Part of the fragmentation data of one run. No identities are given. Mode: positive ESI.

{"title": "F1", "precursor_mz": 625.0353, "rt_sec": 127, "mz": [622.027, 623.030, 540.005, 477.987, 558.013, 455.985, 393.970, 475.991, 541.006, 413.976, 331.953], "rel_int": [100, 35, 13, 6, 5, 5, 4, 4, 4, 3, 2]}

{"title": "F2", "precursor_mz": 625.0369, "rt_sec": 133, "mz": [622.027, 623.030, 540.003, 477.987, 393.969, 558.013, 475.991, 541.006, 455.985, 413.975, 351.960, 331.952, 415.971], "rel_int": [100, 32, 13, 7, 5, 5, 4, 4, 3, 3, 2, 2, 2]}

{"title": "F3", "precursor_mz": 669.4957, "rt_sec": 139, "mz": [622.026, 623.030, 624.030, 540.016, 602.021, 558.005, 341.238, 477.972, 177.045, 423.936, 627.404, 346.962, 612.881, 238.810, 269.079, 295.184, 309.022, 385.225, 391.201, 428.199, 287.945, 457.982, 302.092, 458.923, 297.035, 582.021, 622.161, 202.030, 267.132, 269.940, 336.891, 351.952, 415.264, 621.755, 211.042, 304.013], "rel_int": [100, 19, 10, 9, 7, 6, 5, 5, 5, 5, 5, 4, 4, 4, 4, 4, 4, 4, 4, 4, 4, 4, 4, 4, 4, 4, 4, 4, 4, 4, 4, 4, 4, 4, 4, 4]}

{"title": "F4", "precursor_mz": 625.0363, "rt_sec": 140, "mz": [622.028, 623.030, 540.005, 477.988, 558.016, 393.968, 541.006, 475.992, 455.985, 331.951, 415.969, 413.975, 351.959], "rel_int": [100, 32, 13, 7, 5, 4, 4, 4, 3, 3, 2, 2, 2]}

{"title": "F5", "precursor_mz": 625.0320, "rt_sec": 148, "mz": [622.027, 623.030, 540.004, 477.988, 393.969, 558.014, 541.007, 455.986, 475.990, 413.974, 415.970, 331.952, 351.960], "rel_int": [100, 32, 13, 6, 4, 4, 4, 4, 3, 3, 2, 2, 2]}

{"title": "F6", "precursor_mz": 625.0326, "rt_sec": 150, "mz": [622.028, 623.031, 540.004, 477.988, 541.007, 558.013, 455.984, 475.993, 393.968, 331.951, 415.970, 413.975, 289.942], "rel_int": [100, 34, 16, 7, 5, 5, 4, 4, 4, 4, 3, 3, 2]}

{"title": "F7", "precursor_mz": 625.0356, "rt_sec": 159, "mz": [622.027, 623.029, 540.004, 477.986, 558.015, 393.969, 541.007, 475.992, 331.953, 455.986, 413.973, 289.943, 415.971], "rel_int": [100, 34, 16, 7, 5, 4, 4, 4, 3, 3, 3, 2, 2]}

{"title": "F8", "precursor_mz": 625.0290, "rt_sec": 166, "mz": [622.028, 623.030, 540.004, 477.987, 558.014, 541.005, 393.970, 475.991, 455.985, 413.975, 331.952, 415.969], "rel_int": [100, 29, 14, 6, 5, 4, 4, 3, 3, 3, 3, 2]}

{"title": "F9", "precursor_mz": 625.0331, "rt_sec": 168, "mz": [622.028, 623.030, 540.004, 558.014, 477.987, 475.992, 541.005, 393.969, 455.986, 413.975, 331.952, 415.969], "rel_int": [100, 35, 14, 6, 6, 5, 4, 4, 3, 3, 3, 3]}

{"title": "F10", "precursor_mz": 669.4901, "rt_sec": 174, "mz": [622.030, 623.025, 602.014, 475.999, 558.025, 240.120, 616.656, 473.134, 603.015, 640.989, 574.684, 143.113, 437.982, 497.719, 159.115, 421.023, 360.714, 397.727, 342.250, 531.667, 309.667, 283.081, 286.156, 453.154, 254.080, 429.191, 389.984, 563.252, 304.033, 339.065, 391.972, 458.701, 549.137, 565.112, 267.994, 323.213], "rel_int": [100, 37, 16, 13, 12, 11, 10, 10, 10, 9, 9, 9, 9, 9, 9, 9, 8, 8, 8, 8, 8, 8, 8, 8, 8, 8, 8, 7, 7, 7, 7, 7, 7, 7, 7, 7]}

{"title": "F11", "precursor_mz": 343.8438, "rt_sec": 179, "mz": [110.072, 84.083, 120.080, 129.100, 274.155, 341.171, 203.126, 111.073, 217.137, 235.128, 166.132, 155.091, 147.112, 324.148, 240.123, 313.193, 288.148, 135.108, 231.117, 127.091, 195.080, 124.079, 105.043, 151.085, 222.131, 226.164, 257.258, 130.087, 218.140, 317.052, 167.092, 226.014, 259.063, 183.118, 93.043, 140.119], "rel_int": [100, 30, 24, 21, 17, 17, 16, 14, 14, 14, 13, 13, 12, 12, 12, 11, 11, 11, 11, 11, 11, 10, 10, 10, 10, 10, 10, 10, 10, 10, 9, 9, 9, 9, 9, 9]}

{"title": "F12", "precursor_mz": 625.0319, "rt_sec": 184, "mz": [622.028, 623.031, 540.004, 477.987, 558.016, 541.008, 393.969, 455.986, 475.993, 415.969, 413.975, 331.952, 351.959], "rel_int": [100, 33, 16, 6, 6, 4, 4, 4, 4, 3, 3, 2, 2]}

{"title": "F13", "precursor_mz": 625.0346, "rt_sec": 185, "mz": [622.028, 623.030, 540.004, 477.988, 558.014, 541.008, 393.969, 475.992, 331.951, 455.984, 413.976, 415.972, 351.957], "rel_int": [100, 34, 14, 6, 6, 5, 4, 3, 3, 3, 3, 2, 2]}

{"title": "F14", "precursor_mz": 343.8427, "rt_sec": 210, "mz": [110.071, 120.080, 130.091, 84.079, 217.127, 244.168, 341.178, 93.046, 147.112, 236.145, 111.072, 150.058, 296.158, 250.154, 129.102, 213.118, 134.095, 219.120, 186.129, 259.074, 175.100, 248.152, 305.088, 155.093, 184.143, 204.123, 233.987, 70.944, 117.088, 232.123, 209.132, 240.128, 139.078, 195.075, 151.085, 115.056], "rel_int": [100, 34, 27, 27, 22, 20, 19, 17, 15, 15, 13, 13, 13, 12, 12, 12, 12, 11, 11, 11, 11, 10, 10, 9, 9, 9, 9, 9, 9, 9, 9, 9, 9, 9, 9, 9]}

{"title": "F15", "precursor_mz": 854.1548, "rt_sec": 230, "mz": [644.009, 645.005, 138.820, 84.043, 120.084, 542.580, 783.630, 425.206, 567.000, 279.063, 301.150, 441.927, 691.158, 374.071, 834.423, 302.932, 622.032, 698.625, 850.937, 434.069, 634.715, 166.998, 258.155, 412.232, 415.219, 441.167, 630.810, 828.989, 804.832, 588.104, 643.796, 191.976, 239.068, 594.276, 813.404, 836.704], "rel_int": [100, 29, 17, 12, 12, 12, 11, 11, 11, 11, 11, 11, 11, 10, 10, 10, 10, 10, 10, 10, 10, 9, 9, 9, 9, 9, 9, 9, 9, 9, 9, 9, 9, 9, 9, 9]}

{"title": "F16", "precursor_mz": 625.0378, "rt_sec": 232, "mz": [622.028, 623.030, 540.004, 558.015, 477.987, 393.969, 475.991, 541.007, 455.986, 413.976, 331.952, 415.970, 289.943], "rel_int": [100, 34, 13, 7, 6, 5, 4, 4, 4, 3, 3, 3, 2]}

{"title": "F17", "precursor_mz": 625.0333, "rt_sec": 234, "mz": [622.028, 623.030, 540.005, 477.987, 558.013, 475.993, 541.006, 455.985, 393.970, 413.975, 331.951, 415.969, 351.960], "rel_int": [100, 33, 15, 6, 5, 4, 4, 4, 3, 3, 3, 2, 2]}

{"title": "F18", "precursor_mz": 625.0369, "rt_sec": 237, "mz": [622.028, 623.031, 540.005, 477.988, 558.015, 393.969, 475.989, 541.007, 455.986, 413.975, 415.972, 289.941, 559.017], "rel_int": [100, 37, 16, 9, 5, 4, 4, 4, 4, 3, 3, 2, 2]}

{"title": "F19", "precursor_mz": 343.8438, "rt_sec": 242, "mz": [110.071, 266.158, 130.087, 248.149, 147.114, 161.110, 129.100, 341.178, 120.079, 255.111, 181.102, 167.119, 184.105, 244.163, 93.044, 213.092, 240.123, 139.123, 195.082, 121.032, 113.107, 217.133, 204.112, 249.131, 166.135, 264.133, 276.142, 187.957, 313.190, 152.082, 184.136, 208.121, 240.065, 299.169, 232.103, 252.141], "rel_int": [100, 24, 23, 19, 17, 17, 17, 16, 14, 14, 14, 14, 13, 13, 13, 13, 13, 12, 12, 11, 10, 10, 10, 10, 10, 9, 9, 9, 9, 9, 9, 9, 9, 9, 9, 9]}

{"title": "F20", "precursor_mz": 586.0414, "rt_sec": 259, "mz": [558.017, 136.072, 129.103, 586.048, 244.113, 418.214, 89.067, 480.296, 369.147, 110.075, 403.840, 240.139, 387.159, 189.089, 465.153, 469.906, 158.064, 288.954, 229.163, 402.188, 95.063, 267.084, 289.935, 356.157, 359.247, 410.707, 147.112, 159.083, 179.077, 274.167, 441.224, 554.772, 190.091, 215.081, 468.059, 476.066], "rel_int": [100, 28, 27, 20, 20, 19, 18, 17, 17, 16, 16, 16, 16, 16, 16, 16, 16, 16, 15, 15, 15, 15, 15, 15, 15, 15, 15, 15, 15, 15, 15, 15, 15, 15, 15, 15]}

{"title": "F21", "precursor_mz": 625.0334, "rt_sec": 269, "mz": [622.029, 623.031, 540.004, 477.988, 558.014, 475.991, 393.969, 541.008, 455.987, 413.974, 331.953, 415.970], "rel_int": [100, 31, 15, 5, 5, 4, 4, 4, 3, 3, 3, 2]}

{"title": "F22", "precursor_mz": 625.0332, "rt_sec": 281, "mz": [622.028, 623.030, 540.004, 477.986, 393.970, 558.015, 541.005, 475.992, 455.984, 415.971, 413.976, 331.953], "rel_int": [100, 33, 14, 5, 5, 5, 4, 3, 3, 3, 2, 2]}

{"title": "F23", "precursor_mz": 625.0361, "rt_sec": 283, "mz": [622.028, 623.030, 540.005, 477.988, 558.013, 393.968, 475.993, 541.007, 413.975, 415.972, 455.986, 289.943, 331.952], "rel_int": [100, 33, 14, 6, 5, 5, 4, 4, 3, 3, 3, 2, 2]}

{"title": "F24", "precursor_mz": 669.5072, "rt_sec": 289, "mz": [622.033, 623.030, 155.116, 521.220, 477.997, 457.973, 309.080, 462.511, 543.762, 110.069, 127.091, 649.326, 157.103, 247.120, 332.187, 130.095, 207.133, 332.103, 359.026, 388.709, 470.303, 473.247, 622.207, 630.799, 217.103, 256.167, 392.733, 558.015, 151.146, 301.144, 116.071, 368.227, 369.121, 487.208, 510.689, 386.201], "rel_int": [100, 27, 17, 17, 15, 14, 14, 14, 14, 13, 13, 13, 13, 13, 13, 13, 13, 13, 13, 13, 13, 13, 13, 13, 12, 12, 12, 12, 12, 12, 12, 12, 12, 12, 12, 12]}

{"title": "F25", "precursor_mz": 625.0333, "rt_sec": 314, "mz": [622.028, 623.031, 540.004, 477.988, 558.015, 393.969, 541.008, 475.992, 455.985, 415.970, 413.975, 331.952], "rel_int": [100, 36, 16, 6, 6, 5, 5, 4, 4, 4, 4, 3]}

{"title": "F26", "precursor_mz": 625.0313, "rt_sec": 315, "mz": [622.028, 623.030, 540.005, 477.988, 558.014, 393.969, 541.005, 475.990, 455.985, 331.952, 413.977, 415.970, 289.942, 351.960], "rel_int": [100, 36, 17, 7, 6, 5, 5, 5, 4, 3, 3, 3, 2, 2]}

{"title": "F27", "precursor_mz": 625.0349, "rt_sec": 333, "mz": [622.029, 623.031, 540.005, 477.988, 558.013, 393.970, 541.008, 475.992, 455.986, 413.976, 331.952, 415.972], "rel_int": [100, 33, 16, 7, 5, 4, 4, 4, 3, 3, 3, 2]}

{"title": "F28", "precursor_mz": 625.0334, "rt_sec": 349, "mz": [622.028, 623.031, 540.005, 477.989, 393.970, 558.015, 475.992, 541.009, 413.976, 415.972, 455.984, 331.952, 351.959, 289.943], "rel_int": [100, 41, 17, 7, 5, 5, 4, 4, 4, 3, 3, 3, 3, 2]}

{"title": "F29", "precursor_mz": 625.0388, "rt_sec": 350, "mz": [622.028, 623.031, 540.004, 477.988, 558.018, 541.008, 413.976, 475.990, 393.968, 455.986, 415.972, 331.950, 351.958, 559.018], "rel_int": [100, 38, 15, 7, 6, 5, 4, 4, 4, 3, 3, 3, 2, 2]}

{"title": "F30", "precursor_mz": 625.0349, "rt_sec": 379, "mz": [622.029, 623.031, 540.005, 477.987, 558.013, 393.970, 475.993, 541.005, 455.986, 413.974, 415.972, 289.941, 331.954, 478.985], "rel_int": [100, 42, 19, 7, 6, 5, 5, 5, 4, 3, 3, 3, 3, 2]}

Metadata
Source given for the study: environmental samples
Mass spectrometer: maXis
Preparation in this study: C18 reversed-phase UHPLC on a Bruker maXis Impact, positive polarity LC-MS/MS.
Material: bacterial isolate
Setting: cave
Project: Cave Bacteria Metabolic Profiling
